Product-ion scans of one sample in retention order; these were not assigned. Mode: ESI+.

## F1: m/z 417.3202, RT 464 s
mz	109.101	137.059	137.098	138.062	151.074	165.092	166.096	177.090	191.106	205.124
rel. int.	0.05	1.00	0.06	0.11	0.04	0.40	0.08	0.06	0.09	0.04

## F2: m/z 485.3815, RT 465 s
mz	133.101	165.090	187.078	228.109	316.296	321.278	322.282	323.280	482.340	483.346
rel. int.	0.03	0.06	0.03	0.02	0.03	1.00	0.30	0.06	0.04	0.05

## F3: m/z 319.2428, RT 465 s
mz	93.073	109.099	119.085	121.063	123.119	137.095	149.091	165.092	166.096	205.122
rel. int.	0.04	0.04	0.04	0.05	0.04	0.24	0.03	1.00	0.16	0.04

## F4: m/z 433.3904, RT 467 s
mz	123.080	137.061	151.075	152.079	177.091	191.107	192.111	205.125	317.204
rel. int.	0.03	0.04	1.00	0.14	0.09	0.23	0.04	0.11	0.03

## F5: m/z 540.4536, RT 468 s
mz	102.090	123.117	283.263	284.264	300.290	340.273	340.322	341.324	342.325	366.337
rel. int.	0.11	0.15	0.49	0.12	0.04	0.04	1.00	0.23	0.05	0.11

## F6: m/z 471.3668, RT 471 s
mz	151.074	173.056	178.049	196.059	213.088	225.140	321.279	322.279	469.300	469.340
rel. int.	0.20	0.14	0.12	0.09	0.12	0.08	1.00	0.24	0.16	0.08

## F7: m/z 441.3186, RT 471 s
mz	93.072	98.976	147.119	149.097	165.091	166.093	173.139	203.177	317.212	335.195
rel. int.	0.55	0.41	0.29	0.53	1.00	0.39	0.27	0.36	0.32	0.35

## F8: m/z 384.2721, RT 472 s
mz	103.055	123.044	131.049	135.044	136.047	145.066	161.060	175.076	187.075	283.169
rel. int.	0.05	0.03	0.18	1.00	0.08	0.04	0.11	0.07	0.05	0.03

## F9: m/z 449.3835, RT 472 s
mz	135.080	151.076	152.082	164.083	165.086	189.092	191.107	192.109	203.108	430.339
rel. int.	0.02	0.10	0.09	0.25	0.03	0.12	1.00	0.15	0.05	0.05

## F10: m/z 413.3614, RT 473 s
mz	98.975	151.075	152.077	177.090	189.091	191.107	203.106	205.122	217.123	377.237
rel. int.	0.07	1.00	0.07	0.20	0.07	0.36	0.07	0.16	0.06	0.15

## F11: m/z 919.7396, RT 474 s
mz	321.275	358.265	358.766	377.237	413.301	469.329	470.338	471.346	472.349	473.358
rel. int.	0.03	0.07	0.05	0.03	0.04	0.02	0.22	1.00	0.26	0.03

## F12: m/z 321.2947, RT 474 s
mz	91.053	93.069	95.085	105.069	107.085	109.100	119.084	121.101	131.085	133.101
rel. int.	0.60	0.50	1.00	0.55	0.59	0.63	0.41	0.31	0.30	0.35

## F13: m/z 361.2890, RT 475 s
mz	91.055	92.057	95.088	98.974	99.981	116.982	134.998	150.135	219.207	321.278
rel. int.	0.14	0.14	0.18	1.00	0.12	0.25	0.23	0.20	0.12	0.14

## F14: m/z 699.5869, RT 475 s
mz	189.122	198.128	358.264	358.766	359.267	361.272	362.275	363.279	377.237
rel. int.	0.04	0.07	0.19	0.11	0.04	1.00	0.22	0.03	0.03

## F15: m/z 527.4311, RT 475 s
mz	98.975	109.100	189.122	198.127	321.282	335.225	358.264	358.764	377.237	378.238
rel. int.	0.23	0.09	1.00	0.93	0.11	0.12	0.57	0.25	0.58	0.11

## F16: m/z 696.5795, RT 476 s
mz	189.121	198.128	358.264	358.765	359.268	361.272	362.275	377.237
rel. int.	0.12	0.23	0.50	0.24	0.06	1.00	0.08	0.08

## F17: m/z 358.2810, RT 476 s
mz	95.085	98.975	107.084	109.102	116.985	121.104	134.996	189.122	198.127	335.224
rel. int.	0.51	1.00	0.25	0.28	0.46	0.25	0.38	0.64	0.40	0.24

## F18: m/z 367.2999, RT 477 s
mz	98.973	116.986	121.100	131.001	131.990	135.117	149.011	161.007	167.025	337.207
rel. int.	0.58	0.38	0.32	0.59	0.36	0.37	1.00	0.31	0.42	0.67

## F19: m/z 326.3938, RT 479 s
mz	91.052	105.067	114.011	184.206	186.221	187.223	256.890
rel. int.	0.04	0.03	0.04	0.13	1.00	0.18	0.04

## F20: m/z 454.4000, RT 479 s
mz	119.085	163.150	173.107	174.111	187.148	189.165	190.129	191.180	201.164	203.177
rel. int.	0.06	0.10	1.00	0.11	0.15	0.09	0.06	0.08	0.17	0.06

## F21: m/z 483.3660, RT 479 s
mz	109.104	133.106	167.102	205.124	257.149	317.253	319.261	320.268	321.274	481.367
rel. int.	0.07	0.11	0.08	0.09	0.07	0.09	1.00	0.22	0.35	0.42

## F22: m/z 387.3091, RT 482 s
mz	151.074	175.112	176.085	177.093	178.089	189.123	191.108	192.108	205.122	229.106
rel. int.	0.54	0.24	0.11	0.19	0.12	0.08	1.00	0.07	0.30	0.09

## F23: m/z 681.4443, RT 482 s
mz	151.077	171.078	210.058	217.082	221.064	222.056	256.065	268.063	534.358	663.407
rel. int.	0.18	0.17	0.23	1.00	0.30	0.29	0.52	0.48	0.15	0.15

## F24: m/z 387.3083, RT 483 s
mz	135.082	151.075	163.110	175.111	176.083	177.091	189.129	191.106	192.109	205.124
rel. int.	0.06	0.28	0.07	0.11	0.10	0.29	0.06	1.00	0.14	0.24

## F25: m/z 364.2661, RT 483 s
mz	95.085	108.044	110.063	136.038	137.045	154.048	164.042	211.208	248.130	346.234
rel. int.	0.10	0.11	0.11	1.00	0.09	0.09	0.10	0.09	0.10	0.14

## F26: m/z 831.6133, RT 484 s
mz	151.071	277.213	377.265	426.274	427.281	428.286	461.220	481.359	828.547	829.558
rel. int.	0.03	0.03	0.03	0.81	1.00	0.26	0.03	0.05	0.07	0.19

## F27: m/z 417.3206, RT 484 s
mz	119.086	135.117	137.059	137.095	149.095	164.082	165.091	166.097	203.110	205.125
rel. int.	0.03	0.03	0.05	0.07	0.06	0.11	1.00	0.10	0.12	0.05

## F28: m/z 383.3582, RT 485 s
mz	95.084	129.046	151.076	160.098	173.107	229.165	303.177	322.302	336.326	381.318
rel. int.	0.24	0.27	0.33	0.32	1.00	0.22	0.25	0.23	0.22	0.24

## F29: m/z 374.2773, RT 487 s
mz	95.085	131.001	133.101	149.011	167.022	197.120	319.193	337.206	338.210	355.214
rel. int.	0.11	0.22	0.10	0.14	0.21	0.06	0.23	1.00	0.20	0.07

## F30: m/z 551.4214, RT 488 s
mz	130.998	149.012	167.022	197.121	263.238	319.197	337.206	338.208	355.215	374.262
rel. int.	0.12	0.17	0.21	0.17	0.13	0.16	1.00	0.23	0.11	0.19

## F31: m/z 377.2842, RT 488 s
mz	119.084	130.998	149.014	167.021	319.195	320.197	337.206	338.213	339.201	341.199
rel. int.	0.32	0.38	0.46	0.49	0.39	0.30	1.00	0.79	0.46	0.28

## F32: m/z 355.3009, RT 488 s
mz	91.055	95.084	107.086	109.101	123.116	133.100	161.132	175.149	245.227	263.237
rel. int.	0.44	1.00	0.49	0.89	0.42	0.71	0.67	0.44	0.44	0.66

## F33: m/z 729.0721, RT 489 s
mz	197.122	263.237	337.205	337.274	374.260	374.759	375.252	376.255	377.267	378.268
rel. int.	0.03	0.02	0.09	0.03	0.13	0.06	0.10	0.03	1.00	0.10

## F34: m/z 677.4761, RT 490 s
mz	184.074	313.208	337.200	341.181	343.234	353.257	377.273	389.300	619.443	620.451
rel. int.	1.00	0.43	0.92	0.61	0.71	0.65	0.73	0.48	0.91	0.65

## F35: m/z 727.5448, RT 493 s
mz	375.251	376.255	377.265	378.266	413.192	725.496
rel. int.	1.00	0.22	0.15	0.02	0.02	0.03

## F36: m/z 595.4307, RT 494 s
mz	166.084	317.179	318.183	319.176	335.191	336.192	337.196	345.181	358.207	593.371
rel. int.	0.03	1.00	0.15	0.03	0.82	0.21	0.03	0.03	0.06	0.03

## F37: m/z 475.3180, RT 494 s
mz	147.117	165.091	196.062	251.047	252.050	307.107	308.114	363.172	364.175	472.355
rel. int.	0.04	0.10	0.06	1.00	0.08	0.66	0.09	0.41	0.11	0.06

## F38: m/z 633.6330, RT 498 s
mz	95.085	97.101	109.100	111.116	123.115	137.132	263.272	281.286	299.291	335.188
rel. int.	1.00	0.39	0.96	0.36	0.49	0.32	0.43	0.61	0.35	0.25

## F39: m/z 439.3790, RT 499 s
mz	107.084	109.100	119.083	133.102	163.148	189.163	191.180	201.165	203.180	204.183
rel. int.	0.18	0.20	0.19	0.20	0.23	0.56	0.30	0.26	1.00	0.20

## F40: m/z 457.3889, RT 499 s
mz	121.101	135.117	147.116	189.163	191.179	203.180	204.182	217.195	231.211	249.185
rel. int.	0.10	0.09	0.10	0.31	0.63	1.00	0.13	0.10	0.09	0.14

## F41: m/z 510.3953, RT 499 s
mz	109.099	135.116	142.026	147.116	149.134	161.132	175.147	229.193	369.352	370.356
rel. int.	0.40	0.63	1.00	0.70	0.28	0.70	0.26	0.26	1.00	0.46

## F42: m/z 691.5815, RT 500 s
mz	184.073	335.191	338.111	339.149	339.284	341.165	375.252	376.253	377.256	379.285
rel. int.	0.15	0.04	0.04	0.04	0.06	0.04	1.00	0.25	0.05	0.05

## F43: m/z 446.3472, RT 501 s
mz	91.054	123.043	136.075	137.079	147.045	149.097	165.054	165.091	166.062	182.081
rel. int.	0.10	0.15	1.00	0.11	0.20	0.16	0.53	0.52	0.13	0.35

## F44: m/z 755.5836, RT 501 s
mz	374.309	375.207	375.251	376.257	377.253	399.251	400.257	401.267	403.282	404.280
rel. int.	0.17	0.08	1.00	0.20	0.07	0.23	0.11	0.24	0.62	0.11

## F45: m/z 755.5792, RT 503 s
mz	374.305	375.251	375.304	376.253	377.262	401.267	403.281	404.283	405.290	592.439
rel. int.	0.23	1.00	0.07	0.25	0.04	0.07	0.52	0.12	0.04	0.03

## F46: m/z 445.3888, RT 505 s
mz	137.095	149.096	165.091	166.095	177.092	189.091	203.107	204.111	217.122	427.358
rel. int.	0.07	0.03	1.00	0.10	0.06	0.05	0.16	0.03	0.03	0.02

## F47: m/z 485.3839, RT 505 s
mz	114.091	185.169	187.039	203.112	227.043	228.051	321.278	322.282	482.361	483.358
rel. int.	0.47	0.34	0.33	0.31	0.35	0.38	1.00	0.46	0.43	0.63

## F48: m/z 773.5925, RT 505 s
mz	121.099	343.259	393.261	394.270	395.277	401.269	403.189	403.282	404.284	405.289
rel. int.	0.05	0.05	0.84	0.17	0.04	0.15	0.05	1.00	0.20	0.07

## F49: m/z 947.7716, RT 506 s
mz	484.352	485.360	486.363	487.367
rel. int.	0.25	1.00	0.28	0.04

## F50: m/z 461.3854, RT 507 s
mz	164.082	165.091	177.092	203.107	204.113	205.120	225.042	229.122	299.060	444.359
rel. int.	0.12	0.84	0.11	1.00	0.15	0.12	0.25	0.14	0.19	0.11

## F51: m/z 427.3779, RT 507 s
mz	137.094	149.097	151.077	165.091	177.094	189.091	191.108	203.107	205.120	217.121
rel. int.	0.11	0.19	0.12	1.00	0.14	0.32	0.14	0.98	0.13	0.12

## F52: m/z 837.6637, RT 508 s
mz	321.282	375.252	376.258	484.350	485.360	486.304	486.365	487.362	574.494
rel. int.	0.03	0.14	0.04	0.12	1.00	0.03	0.35	0.07	0.03

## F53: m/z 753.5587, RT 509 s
mz	125.019	375.197	375.251	376.255	377.265	401.266	402.272	403.278
rel. int.	0.03	0.03	0.87	0.21	0.03	1.00	0.25	0.07

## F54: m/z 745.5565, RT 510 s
mz	125.022	333.237	375.252	376.255	377.259	393.262	394.265	395.268
rel. int.	0.05	0.03	1.00	0.26	0.04	0.95	0.24	0.03

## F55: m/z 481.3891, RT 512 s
mz	135.120	149.093	159.121	165.091	176.114	178.963	189.130	220.031	321.280	451.357
rel. int.	0.44	0.66	0.45	0.62	0.65	0.41	0.47	0.41	0.66	1.00

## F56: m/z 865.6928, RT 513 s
mz	227.104	321.280	403.282	404.288	483.344	484.352	485.359	486.362	487.367
rel. int.	0.03	0.04	0.26	0.07	0.07	0.18	1.00	0.32	0.05

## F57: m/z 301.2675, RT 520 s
mz	91.054	93.068	95.048	105.069	107.049	117.069	119.083	129.070	145.102	147.117
rel. int.	0.47	0.26	1.00	0.34	0.18	0.32	0.21	0.27	0.26	0.19

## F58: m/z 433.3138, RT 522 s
mz	95.084	123.081	140.071	150.099	151.076	152.080	165.091	177.091	191.108	217.122
rel. int.	0.13	0.15	0.13	0.13	1.00	0.37	0.82	0.20	0.34	0.18

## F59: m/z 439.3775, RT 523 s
mz	121.100	133.100	135.115	147.117	149.133	175.148	189.164	191.180	203.180	204.183
rel. int.	0.19	0.14	0.13	0.19	0.21	0.13	0.50	0.51	1.00	0.17

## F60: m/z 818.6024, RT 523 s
mz	186.064	277.215	278.218	401.266	402.268	437.190	440.288	441.293	442.298	443.311
rel. int.	0.03	0.07	0.03	0.33	0.08	0.03	1.00	0.29	0.04	0.04

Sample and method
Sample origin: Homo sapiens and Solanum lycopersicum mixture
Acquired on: maXis
Serum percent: 0
Extract: 70/30 methanol/water, SPE Oasis HLB
Material: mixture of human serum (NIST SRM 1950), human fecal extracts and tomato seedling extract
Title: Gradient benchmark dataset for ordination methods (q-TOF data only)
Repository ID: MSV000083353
